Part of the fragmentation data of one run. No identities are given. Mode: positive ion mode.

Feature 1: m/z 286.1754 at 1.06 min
dominant (> 30 %): m/z 153.040
intermediate (10–30 %): m/z 86.098,110.072,136.073,141.104,154.023,156.077,181.091,215.137,244.160
minor (≤ 10 %): m/z 110.034,129.097,130.100,136.010,147.114,155.115,159.082,167.088,173.096,175.128,193.106,212.107

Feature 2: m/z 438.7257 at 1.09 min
dominant (> 30 %): m/z 187.145
intermediate (10–30 %): m/z 147.113,188.147,215.142,318.175
minor (≤ 10 %): m/z 84.080,101.070,119.084,129.067,129.102,130.088,136.080,142.123,143.119,147.079,156.075,224.101,226.119,230.113,261.161,309.108,433.206

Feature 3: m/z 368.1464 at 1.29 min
dominant (> 30 %): m/z 136.074
intermediate (10–30 %): m/z 102.056,110.073,120.076,129.068,129.103,130.088,137.077,145.100,165.057,202.089,235.077
minor (≤ 10 %): m/z 70.066,93.071,95.061,112.088,124.045,141.064,147.041,170.112,182.082,239.097

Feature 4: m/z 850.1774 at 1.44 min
dominant (> 30 %): m/z 229.154
intermediate (10–30 %): m/z 230.158,231.169
minor (≤ 10 %): m/z 622.021

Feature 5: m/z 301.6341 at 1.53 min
dominant (> 30 %): m/z 110.071,156.077,159.112
intermediate (10–30 %): m/z 84.081,86.096,102.054,114.090,129.100,167.082,187.109,191.099
minor (≤ 10 %): m/z 132.100,147.114,157.102,158.093,175.123,181.056,185.089,197.099,197.130,223.110,287.116

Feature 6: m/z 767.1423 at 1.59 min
dominant (> 30 %): m/z 622.030
intermediate (10–30 %): m/z 146.120,623.036
minor (≤ 10 %): m/z 182.079

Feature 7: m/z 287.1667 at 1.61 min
dominant (> 30 %): m/z 112.049,136.060
intermediate (10–30 %): m/z 84.041,84.084,129.103,131.080,142.124,147.110,167.084,173.094,175.115,187.144,203.136
minor (≤ 10 %): m/z 86.097,110.071,140.083,185.131,225.161,227.103,244.168,256.176,259.149

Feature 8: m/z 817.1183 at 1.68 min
dominant (> 30 %): m/z 179.068,196.096,622.028
intermediate (10–30 %): m/z 136.076,137.058
minor (≤ 10 %): m/z 91.057,137.079,170.120,180.073,197.097,244.113,623.037

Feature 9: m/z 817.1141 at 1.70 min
dominant (> 30 %): m/z 179.072,196.096,622.031
intermediate (10–30 %): m/z 136.075,623.041
minor (≤ 10 %): m/z 117.052,129.102,137.063,147.045,197.098,206.019,214.086,300.120,383.223,477.106,624.041

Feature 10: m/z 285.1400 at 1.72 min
dominant (> 30 %): m/z 110.072,112.050,136.061
intermediate (10–30 %): m/z 84.045,120.082,137.062,143.120,147.110,190.060,209.097,235.082,258.147,266.128
minor (≤ 10 %): m/z 84.080,125.076,159.096,167.079,199.105,207.081,211.120,232.139,264.111

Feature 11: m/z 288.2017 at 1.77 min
dominant (> 30 %): m/z 112.050,136.063
intermediate (10–30 %): m/z 84.081,95.026,120.083,130.087
minor (≤ 10 %): m/z 94.041,102.059,110.072,126.051,129.100,129.980,139.076,142.063,156.077,158.080,161.072,176.101,181.096,196.060,209.128

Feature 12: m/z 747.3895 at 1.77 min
dominant (> 30 %): m/z 747.390
intermediate (10–30 %): m/z 213.159,231.095,262.138,448.201,535.242,536.239
minor (≤ 10 %): m/z 129.098,147.114,185.159,213.135,263.142,274.098,348.147,359.127,373.172,389.131,392.166,486.236,648.319,729.388,745.406

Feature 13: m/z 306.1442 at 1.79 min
dominant (> 30 %): m/z 130.064,132.080,142.064,159.091
intermediate (10–30 %): m/z 84.044,84.082,91.054,110.067,117.060,120.080,129.101,131.069,143.074,159.064
minor (≤ 10 %): m/z 88.037,111.075,115.055,118.067,130.101,144.079,170.066,180.109

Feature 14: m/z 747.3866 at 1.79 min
dominant (> 30 %): m/z 535.239,747.390
intermediate (10–30 %): m/z 448.209,536.243
minor (≤ 10 %): m/z 147.111,185.160,230.117,244.129,262.144,274.112,302.105,322.194,328.161,371.118,389.123,391.199,398.176,517.228,535.193,567.270,648.314,730.380

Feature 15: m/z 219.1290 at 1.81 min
dominant (> 30 %): m/z 110.072,156.078
intermediate (10–30 %): m/z 103.054,111.078,120.079,175.121
minor (≤ 10 %): m/z 86.098,93.040,110.041,113.088,115.051,118.064,121.075,122.087,129.065,137.087,157.081,157.136,158.094,173.096,199.001,214.090

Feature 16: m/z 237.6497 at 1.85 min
dominant (> 30 %): m/z 84.079,120.079,129.103
intermediate (10–30 %): m/z 86.095,110.069,130.064,130.101,139.089,166.087,184.110,209.090
minor (≤ 10 %): m/z 85.040,91.053,101.110,107.051,110.031,112.076,127.083,131.086,174.051,175.120,185.103

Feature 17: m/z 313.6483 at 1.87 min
dominant (> 30 %): m/z 110.071,253.095
intermediate (10–30 %): m/z 111.073,129.099,181.110,195.087,203.102,209.098,215.139,248.116,266.125
minor (≤ 10 %): m/z 84.080,101.070,112.089,122.072,130.084,136.084,165.109,181.062,182.116,204.129,254.089

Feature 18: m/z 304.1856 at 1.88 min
dominant (> 30 %): m/z 129.103,159.112
intermediate (10–30 %): m/z 84.080,87.059,110.071,114.092,136.078,156.074,159.090,160.114,175.122
minor (≤ 10 %): m/z 86.099,93.044,101.074,119.057,127.039,132.082,145.058,185.163,187.105,189.111,195.104

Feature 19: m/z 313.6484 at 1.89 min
dominant (> 30 %): m/z 110.071
intermediate (10–30 %): m/z 181.110,209.104,253.093
minor (≤ 10 %): m/z 86.097,120.081,122.072,129.067,129.104,130.066,136.078,170.056,175.119,178.057,191.091,192.076,195.083,215.141,248.117,252.107,254.095,266.121

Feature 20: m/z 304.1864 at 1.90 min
dominant (> 30 %): m/z 86.096,110.070,129.103,156.078,159.114
intermediate (10–30 %): m/z 84.044,114.088,119.051,120.084,144.079,157.130,185.163
minor (≤ 10 %): m/z 84.077,130.061,136.077,175.115,187.111,189.125,191.095,195.085,249.106,252.174

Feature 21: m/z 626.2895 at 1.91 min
dominant (> 30 %): m/z 381.150,623.034,624.043
intermediate (10–30 %): m/z 110.070,248.110,253.093,266.118,367.128,388.177,498.220,541.008,622.034
minor (≤ 10 %): m/z 175.121,181.105,242.114,254.095,267.126,267.943,268.141,398.177,495.192,496.198

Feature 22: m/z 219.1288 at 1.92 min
dominant (> 30 %): m/z 110.071,156.076
intermediate (10–30 %): m/z 111.073
minor (≤ 10 %): m/z 83.061,86.095,93.041,95.061,120.055,157.079,162.100,207.123

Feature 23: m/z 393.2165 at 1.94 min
dominant (> 30 %): m/z 101.072,115.088,120.080,129.102,131.117,141.103,155.082,175.117,181.100,197.130,208.095,216.097,225.125,226.128,242.115,244.167
intermediate (10–30 %): m/z 86.094,127.091,147.070,156.081,286.153,390.217

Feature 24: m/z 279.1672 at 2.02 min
dominant (> 30 %): m/z 120.079,129.101
intermediate (10–30 %): m/z 84.079,110.071,130.084,136.075,147.111,177.098,187.107
minor (≤ 10 %): m/z 84.048,86.093,91.054,103.057,112.075,116.068,119.050,121.083,130.049,139.086,158.089,200.125,227.105

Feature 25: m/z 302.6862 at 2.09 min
dominant (> 30 %): m/z 129.102,130.087,147.113,173.128,204.136
intermediate (10–30 %): m/z 84.042,84.081,100.074,101.071,102.055,110.072,142.125,145.098,161.091,173.090,175.122,186.122,187.108,187.144,191.101,197.126,199.070

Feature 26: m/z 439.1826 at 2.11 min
dominant (> 30 %): m/z 120.080
intermediate (10–30 %): m/z 159.077,187.106
minor (≤ 10 %): m/z 84.046,103.053,110.069,121.086,131.082,141.105,145.065,156.077,159.116,177.097,188.069,190.089,213.116,217.097,235.109,236.112,256.088,257.088,274.104

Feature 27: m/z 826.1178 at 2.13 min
dominant (> 30 %): m/z 188.070,622.028
intermediate (10–30 %): m/z 205.096,623.030
minor (≤ 10 %): m/z 189.073,206.101

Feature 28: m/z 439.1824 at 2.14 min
dominant (> 30 %): m/z 120.080
intermediate (10–30 %): m/z 103.057,127.048,136.077,141.100,156.075,159.079,235.108,263.102
minor (≤ 10 %): m/z 116.072,121.084,159.112,166.083,187.108,191.110,193.056,210.082,217.074,256.067,256.094,274.097,284.157

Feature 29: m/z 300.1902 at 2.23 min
dominant (> 30 %): m/z 187.107
intermediate (10–30 %): m/z 84.081,110.070,129.102,143.120,152.060,156.072,175.118,225.095
minor (≤ 10 %): m/z 95.058,98.059,101.107,121.042,127.083,130.084,140.075,147.112,156.099,181.094,183.134,188.109,235.120

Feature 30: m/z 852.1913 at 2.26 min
dominant (> 30 %): m/z 231.176,622.044
intermediate (10–30 %): m/z 229.158,231.076,231.133,232.180
minor (≤ 10 %): m/z 116.063,181.062,188.073,205.106,213.169,218.114,228.135,229.047,231.107,231.236,232.245,243.078,326.160,389.394,613.189,623.048

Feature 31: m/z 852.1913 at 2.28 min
dominant (> 30 %): m/z 231.170,622.030
intermediate (10–30 %): m/z 116.071,229.152,232.171
minor (≤ 10 %): m/z 86.096,132.104,152.056,185.163,186.087,204.079,205.099,227.104,230.160,231.130,270.144,292.107,430.145,451.190,467.190,531.194,623.013

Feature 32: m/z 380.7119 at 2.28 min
dominant (> 30 %): m/z 252.070
intermediate (10–30 %): m/z 110.071,120.082,129.102,136.073
minor (≤ 10 %): m/z 84.077,86.096,115.084,145.092,155.078,162.076,173.084,173.126,188.057,192.044,206.069,213.121,215.139,226.124,234.068,240.095,277.153

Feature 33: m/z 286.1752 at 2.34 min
dominant (> 30 %): m/z 84.082,110.072,129.101,130.089,147.111,152.056,156.076,244.166
intermediate (10–30 %): m/z 86.097,93.046,112.087,116.071,126.067,158.092,175.122,185.097,185.163,197.105,212.103,215.143,253.159,272.171

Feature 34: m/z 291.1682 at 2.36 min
dominant (> 30 %): m/z 84.080,110.071,129.101,136.061,152.057,175.116
intermediate (10–30 %): m/z 86.097,102.055,110.034,115.090,116.070,120.079,127.086,135.032,143.119,153.041,153.058,155.084,158.094,195.085,212.137,272.168

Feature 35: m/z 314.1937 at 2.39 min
dominant (> 30 %): m/z 136.075,244.164
intermediate (10–30 %): m/z 84.082,86.096,110.071,116.071,119.051,129.102,130.086,147.114,156.078,167.083,175.117,272.168
minor (≤ 10 %): m/z 91.054,104.053,120.081,152.053,157.101,173.132,186.124,203.103

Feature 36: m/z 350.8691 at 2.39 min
dominant (> 30 %): m/z 120.080,129.104,141.102,169.098,186.086,279.134
intermediate (10–30 %): m/z 84.082,86.096,87.056,110.073,115.086,130.087,136.075,147.115,156.078,175.110,177.099,201.121,226.115,240.133,244.168,298.141

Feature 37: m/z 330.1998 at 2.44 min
dominant (> 30 %): m/z 84.045,84.081,86.097,102.055,110.071,129.101,217.118
intermediate (10–30 %): m/z 103.057,111.074,116.072,120.084,126.091,127.086,130.063,130.089,136.066,141.104,147.114,156.085,158.091,167.118,173.096

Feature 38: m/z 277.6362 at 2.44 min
dominant (> 30 %): m/z 120.080,129.102
intermediate (10–30 %): m/z 84.081,103.053,110.071,121.083,130.087,156.078,258.139
minor (≤ 10 %): m/z 84.043,93.044,93.069,104.051,116.071,130.050,147.113,175.120,188.077,203.116,204.131,221.102,227.105

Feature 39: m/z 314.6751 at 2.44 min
dominant (> 30 %): m/z 86.097,110.072,116.070,129.103,143.117,155.082,175.118,273.121
intermediate (10–30 %): m/z 84.080,126.056,127.087,130.086,141.069,147.113,154.050,156.077,158.092,173.126,183.151,187.072,189.088,229.152

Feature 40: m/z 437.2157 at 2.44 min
dominant (> 30 %): m/z 101.070,110.072,120.078,147.076,156.076,186.087,217.119,255.146,294.143
intermediate (10–30 %): m/z 102.055,115.087,129.104,130.047,136.064,143.081,143.117,152.055,173.132,175.119,201.123,244.094,418.215

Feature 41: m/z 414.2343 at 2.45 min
dominant (> 30 %): m/z 110.071,112.051,129.102,136.060,215.138
intermediate (10–30 %): m/z 102.055,116.069,129.065,130.050,141.103,147.075,147.117,155.079,156.078,157.134,175.117,181.099,183.109,187.067,187.107,209.091,231.098

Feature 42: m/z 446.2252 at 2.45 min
dominant (> 30 %): m/z 84.045,102.055,129.102,136.061,143.120,152.057,173.127,201.122
intermediate (10–30 %): m/z 86.096,110.070,116.070,141.105,147.112,155.081,169.062,173.093,182.125,187.106,200.138,201.088,216.090,227.103

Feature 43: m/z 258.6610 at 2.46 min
dominant (> 30 %): m/z 86.096,129.101,147.114,158.094,175.120
intermediate (10–30 %): m/z 84.043,84.080,110.071,112.087,115.084,116.072,120.082,130.091,158.057,167.083,183.112,187.140,196.069,201.115,213.083,231.097,238.082

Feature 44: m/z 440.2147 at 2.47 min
dominant (> 30 %): m/z 110.071,129.101,136.075,143.117,156.075,201.124,215.139,217.117,227.099,267.107
intermediate (10–30 %): m/z 102.056,115.086,120.079,141.067,157.080,171.111,186.088,199.108,221.106,356.141,378.137,418.207

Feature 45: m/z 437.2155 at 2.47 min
dominant (> 30 %): m/z 110.072,143.081,156.077,186.086,297.118
intermediate (10–30 %): m/z 84.045,101.070,112.049,115.087,120.081,129.104,136.066,147.077,152.057,183.078,200.103,215.138,217.117,247.109,255.143,294.145,349.147

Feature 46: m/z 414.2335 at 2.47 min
dominant (> 30 %): m/z 215.139
intermediate (10–30 %): m/z 84.080,110.071,120.079,129.063,129.103,136.072,141.102
minor (≤ 10 %): m/z 84.042,155.081,171.078,175.118,181.099,181.132,186.083,195.074,195.114,209.091,212.105,213.088,216.141,226.122

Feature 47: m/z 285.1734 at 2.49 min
dominant (> 30 %): m/z 110.072,116.072,129.103,158.092,173.128,175.119,255.145
intermediate (10–30 %): m/z 84.080,86.097,101.071,115.088,136.061,140.083,171.110,183.149,197.165,212.138,213.088,214.185,272.170
minor (≤ 10 %): m/z 112.091,256.142

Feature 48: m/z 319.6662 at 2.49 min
dominant (> 30 %): m/z 110.074,156.078,187.145,213.096
intermediate (10–30 %): m/z 104.054,116.074,120.084,127.090,129.105,130.085,131.086,136.078,143.118,147.116,150.060,155.086,157.082,173.130,184.110,195.090,212.107,269.166

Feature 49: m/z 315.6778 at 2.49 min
dominant (> 30 %): m/z 84.083,110.071,116.070,129.102,147.112,175.121,183.113,215.139
intermediate (10–30 %): m/z 126.056,127.084,130.084,136.076,155.080,156.074,167.089,171.150,173.132,181.060,195.084,195.113,201.122,204.135

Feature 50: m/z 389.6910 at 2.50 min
dominant (> 30 %): m/z 110.071,129.102,130.087,132.101,143.118,159.077,175.112,197.129,215.137,231.098
intermediate (10–30 %): m/z 102.054,141.069,141.103,155.083,156.075,157.097,187.069,189.123,195.076,199.107,221.102,267.110

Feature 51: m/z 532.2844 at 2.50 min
dominant (> 30 %): m/z 159.090,187.106,201.086,204.133
intermediate (10–30 %): m/z 84.045,101.071,102.055,129.101,147.113,160.089,169.130,173.092,173.126,185.091,185.129,186.096,213.085,215.139,217.087,244.127,272.124,532.288

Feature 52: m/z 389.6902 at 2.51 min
dominant (> 30 %): m/z 110.071,129.101,132.100,143.117,189.124,215.138
intermediate (10–30 %): m/z 86.096,102.056,159.076,169.097,171.113,175.107,186.122,195.076,197.126,199.108,203.101,221.104,227.101,267.105,356.144,378.137

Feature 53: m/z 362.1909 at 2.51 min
dominant (> 30 %): m/z 102.055,140.071,197.129,203.105
intermediate (10–30 %): m/z 84.045,84.082,110.071,112.078,126.090,129.102,132.104,141.064,143.120,156.076,158.080,159.076,168.065,185.094,186.079,243.133
minor (≤ 10 %): m/z 86.098,175.120

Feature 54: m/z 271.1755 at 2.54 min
dominant (> 30 %): m/z 129.101,158.094,175.118
intermediate (10–30 %): m/z 84.080,86.097,110.070,112.085,115.086,116.069,127.087,136.076,140.081,143.118,156.076,185.099,187.101,195.108,197.102,213.123,215.115,255.147
minor (≤ 10 %): m/z 232.139

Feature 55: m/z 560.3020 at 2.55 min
dominant (> 30 %): m/z 136.063,186.087
intermediate (10–30 %): m/z 102.055,129.066,129.103,141.064,157.133,158.097,159.077,169.060,185.089,187.071,201.121,215.135,216.100,225.123,227.102,229.119,240.136,244.093,244.127,285.155

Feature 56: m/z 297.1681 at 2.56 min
dominant (> 30 %): m/z 120.080,136.062
intermediate (10–30 %): m/z 110.071,129.100,130.084
minor (≤ 10 %): m/z 84.080,86.096,102.056,103.054,121.087,129.064,137.065,141.100,147.110,156.076,157.105,159.091,166.089,173.091,175.114,201.119,272.171

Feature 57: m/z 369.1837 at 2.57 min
dominant (> 30 %): m/z 159.113
intermediate (10–30 %): m/z 84.082,102.054,110.071,114.091,120.080,129.102,136.075,145.094,156.077,158.090,165.054,175.118
minor (≤ 10 %): m/z 84.044,101.072,116.072,130.088,160.115,167.089,176.106,182.085,187.103

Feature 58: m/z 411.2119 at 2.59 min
dominant (> 30 %): m/z 84.080,120.080,129.103,136.077,183.112,201.124,244.128
intermediate (10–30 %): m/z 86.095,110.071,116.071,147.112,156.076,175.120,182.082,183.149,185.097,187.106,189.085,203.061,213.085,227.066,276.154

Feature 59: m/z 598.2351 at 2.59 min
dominant (> 30 %): m/z 120.080,129.102,136.075,187.107,189.086,201.121,204.134,217.083,229.121,235.105,245.077,263.102,367.196
intermediate (10–30 %): m/z 102.053,147.109,152.057,171.076,199.068,264.104,282.104,300.114,392.144

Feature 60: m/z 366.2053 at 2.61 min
dominant (> 30 %): m/z 84.082,86.096,102.055,110.070,120.080,129.102,130.084,136.075,147.113,159.112,169.132,173.126,175.121,201.124,204.134,217.120,269.122,272.167
intermediate (10–30 %): m/z 156.076,186.124,227.064,244.091

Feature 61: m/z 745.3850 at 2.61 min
dominant (> 30 %): m/z 216.090,745.386
intermediate (10–30 %): m/z 112.053,129.100,136.064,147.079,152.058,175.120,199.107,201.123,212.109,228.133,229.119,231.101,243.130,244.095,258.146,286.140,300.151,385.175,402.234,502.241

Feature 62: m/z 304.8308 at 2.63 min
dominant (> 30 %): m/z 84.083,110.072,129.103
intermediate (10–30 %): m/z 83.062,84.046,86.096,116.072,130.086,130.107,141.101,147.112,156.079,157.100,166.060,175.121,209.140,220.106,223.160,237.130,251.153,258.144,272.166

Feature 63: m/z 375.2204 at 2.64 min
dominant (> 30 %): m/z 86.096,129.102,173.126,279.130
intermediate (10–30 %): m/z 84.080,102.056,110.072,120.079,136.072,143.116,156.079,157.096,175.101,175.122,185.167,201.121,219.135,230.116,233.127,240.134
minor (≤ 10 %): m/z 130.102,226.119

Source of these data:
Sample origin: Mus musculus
Instrument: maXis
Material: duodenum
Health: healthy
Treatment: gavage of Tyrosocholic acid
Method: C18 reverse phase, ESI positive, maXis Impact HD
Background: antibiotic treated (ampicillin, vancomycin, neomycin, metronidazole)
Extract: methanol-water (7:3)
Study: Antibiotic Mice All Tissue
